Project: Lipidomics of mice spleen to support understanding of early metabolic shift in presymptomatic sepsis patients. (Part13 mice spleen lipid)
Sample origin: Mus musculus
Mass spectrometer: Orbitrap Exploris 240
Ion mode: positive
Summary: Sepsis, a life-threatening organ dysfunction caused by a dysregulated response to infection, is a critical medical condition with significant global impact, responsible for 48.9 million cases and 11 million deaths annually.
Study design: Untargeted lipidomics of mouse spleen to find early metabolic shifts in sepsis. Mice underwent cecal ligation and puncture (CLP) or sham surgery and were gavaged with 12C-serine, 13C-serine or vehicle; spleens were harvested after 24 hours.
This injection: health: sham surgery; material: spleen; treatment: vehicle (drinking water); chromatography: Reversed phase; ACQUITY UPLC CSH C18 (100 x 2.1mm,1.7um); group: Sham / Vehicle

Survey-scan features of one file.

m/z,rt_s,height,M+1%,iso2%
853.538,189,9.2e5,37,17
785.598,189,8.8e5,60,28
741.092,189,8.2e5,-,-
760.647,189,7.0e5,52,-
762.570,189,6.7e5,-,-
768.578,189,6.1e5,-,-
427.290,189,5.5e5,39,-
763.053,189,5.2e5,46,-
854.488,189,4.8e5,47,-
376.342,189,4.3e5,-,-
869.564,189,4.0e5,55,-
1149.855,189,3.4e5,77,-
707.602,189,3.0e5,52,-
460.258,189,2.9e5,-,-
983.709,189,2.9e5,130,-
725.610,189,2.6e5,37,-
549.454,189,2.6e5,103,-
267.268,189,2.3e5,-,-
790.558,189,2.2e5,-,-
769.575,190,2.7e6,45,14
503.328,190,4.2e5,-,-
593.442,190,3.2e5,45,-
690.139,190,1.1e6,62,47
371.240,190,8.0e5,-,-
610.489,191,3.2e5,-,-
429.279,191,3.2e5,-,-
527.221,191,2.7e5,-,-
556.442,191,2.4e5,-,-
336.326,192,1.4e6,26,-
770.668,192,1.3e6,54,-
511.257,192,8.9e5,24,-
784.685,192,5.5e5,37,-
597.116,192,4.5e5,58,51
571.429,192,3.0e5,90,-
798.700,192,1.6e6,50,11
797.702,192,3.6e5,-,-
642.174,192,3.2e5,61,-
658.226,192,2.5e5,-,-
656.191,192,2.5e5,-,-
593.158,193,1.2e6,57,39
772.464,193,5.6e5,43,-
716.401,193,3.5e5,52,-
579.105,193,2.8e5,56,39
512.416,193,2.1e5,-,-
564.251,194,7.6e5,52,35
403.278,194,4.6e5,25,-
379.282,194,4.1e5,-,-
359.029,194,3.9e5,-,-
673.220,194,3.1e5,-,-
543.133,194,3.1e5,-,-
527.159,194,2.4e5,-,-
701.528,194,2.3e5,-,-
283.175,194,2.2e5,-,-
505.178,194,1.6e6,40,29
449.115,194,1.3e6,32,-
658.202,194,8.2e5,-,-
635.129,194,7.1e5,50,40
482.530,194,6.4e5,-,-
659.205,194,5.9e5,64,38
686.236,194,5.2e5,-,-
672.218,194,4.1e5,-,-
523.097,194,2.9e5,32,-
549.416,194,2.8e5,76,-
674.218,194,2.6e5,-,-
630.171,195,1.3e6,65,65
324.363,195,7.6e5,22,-
413.266,195,5.6e5,30,-
687.237,195,4.1e5,70,-
651.101,195,3.1e5,64,60
450.358,195,2.6e5,-,-
595.134,195,2.5e5,-,-
566.462,195,2.5e5,-,-
436.342,195,2.4e5,-,-
539.147,195,2.4e5,-,-
582.207,196,1.6e6,41,30
391.285,196,8.9e5,24,-
464.374,196,6.8e5,41,-
596.223,196,6.7e5,54,44
415.037,196,6.5e5,41,26
537.148,196,5.0e5,-,-
538.149,196,3.3e5,-,-
976.533,196,2.5e5,-,-
977.535,196,2.5e5,91,-
361.366,196,2.1e5,-,-
503.108,196,1.9e6,52,28
447.099,196,1.8e6,37,20
559.131,196,1.2e6,56,37
575.105,196,1.0e6,48,43
524.130,197,2.0e6,46,30
507.103,197,1.3e6,48,30
778.211,197,1.0e6,73,54
431.068,197,3.9e5,26,-
505.085,197,3.2e5,-,-
568.192,198,1.4e6,44,34
656.226,198,1.1e6,64,36
521.118,198,9.8e5,40,27
470.421,198,6.7e5,31,-
649.124,198,3.5e5,57,35
632.193,198,3.3e5,30,-
552.447,198,3.3e5,48,-
764.160,198,2.7e5,-,-
522.436,198,2.3e5,-,-
765.161,198,2.2e5,74,-
459.416,198,2.2e5,-,-
526.431,199,2.6e5,-,-
690.161,199,2.5e5,-,-
763.606,199,2.5e6,49,12
388.342,199,1.0e6,27,-
402.358,199,3.9e5,-,-
241.180,200,1.3e6,16,-
414.358,200,7.0e5,30,-
602.432,200,2.9e5,40,-
840.161,200,2.7e5,81,85
468.390,200,2.2e5,-,-
593.158,201,9.0e5,59,42
508.421,201,2.5e5,-,-
588.447,201,3.7e5,30,-
593.403,201,2.5e5,31,-
690.140,201,2.2e5,65,42
570.458,201,2.2e5,-,-
778.211,203,5.7e5,73,60
524.130,203,3.4e5,42,31
452.446,204,8.1e5,33,-
340.285,205,3.2e5,57,-
360.363,205,4.8e5,-,-
499.107,205,3.5e5,40,31
281.051,205,3.0e5,21,-
297.082,206,2.0e6,-,-
355.070,206,1.5e6,25,14
299.062,206,1.0e6,-,-
461.151,206,5.5e5,45,29
298.082,206,4.8e5,-,-
506.209,206,4.8e5,38,22
479.373,206,3.3e5,-,-
299.078,206,3.0e5,-,-
221.084,206,2.5e5,-,-
482.173,206,2.3e5,24,-
239.095,206,2.3e5,-,-
552.462,206,2.3e5,47,-
656.226,207,1.6e6,62,-
593.158,207,1.4e6,-,-
431.068,207,1.1e6,39,24
594.158,207,8.8e5,-,-
670.242,207,6.7e5,57,-
611.168,207,5.5e5,-,-
684.258,207,4.3e5,51,-
649.124,207,4.3e5,61,-
429.089,207,4.1e5,46,28
612.167,207,3.6e5,-,-
613.168,207,2.7e5,-,-
503.108,207,2.7e5,-,-
595.135,207,2.0e6,52,36
635.128,207,1.5e6,53,40
672.219,207,1.3e6,64,41
521.118,207,1.3e6,46,24
651.101,207,1.1e6,61,49
523.096,207,3.7e5,39,30
640.231,207,2.9e5,48,-
759.566,207,2.7e5,45,-
222.113,207,2.2e5,-,-
447.099,207,2.1e5,-,-
686.234,208,5.5e5,53,52
875.295,208,2.7e5,55,53
812.567,209,2.9e5,59,-
756.505,209,2.7e5,51,-
512.468,211,6.0e5,33,-
558.405,211,4.2e5,40,-
690.140,211,4.9e5,58,50
546.407,213,2.4e6,36,7
473.318,213,1.2e6,32,6
518.375,213,4.2e5,27,-
368.425,214,2.6e6,30,4
584.452,214,6.6e5,37,-
225.043,214,2.8e5,-,-
631.195,214,2.5e5,45,-
299.062,215,1.4e6,-,-
580.192,215,8.7e5,53,25
223.064,215,8.4e5,-,-
297.082,215,6.2e5,-,-
559.074,215,6.0e5,50,46
503.107,215,5.2e5,40,37
281.052,215,3.8e5,-,-
300.061,215,3.4e5,-,-
301.058,215,2.4e5,-,-
478.178,217,6.7e5,44,32
355.070,217,6.7e5,37,21
362.298,218,1.9e6,44,-
688.162,218,4.7e5,58,48
282.905,218,2.2e5,-,-
694.417,219,3.3e5,48,-
562.402,220,1.1e6,36,8
489.313,220,4.4e5,38,-
534.371,220,2.1e5,-,-
518.376,221,2.6e6,36,-
481.284,221,1.4e6,34,-
546.407,221,6.2e5,-,-
502.345,221,4.4e5,-,-
561.426,221,3.7e5,-,-
762.180,221,2.9e5,-,-
288.922,221,2.1e5,-,-
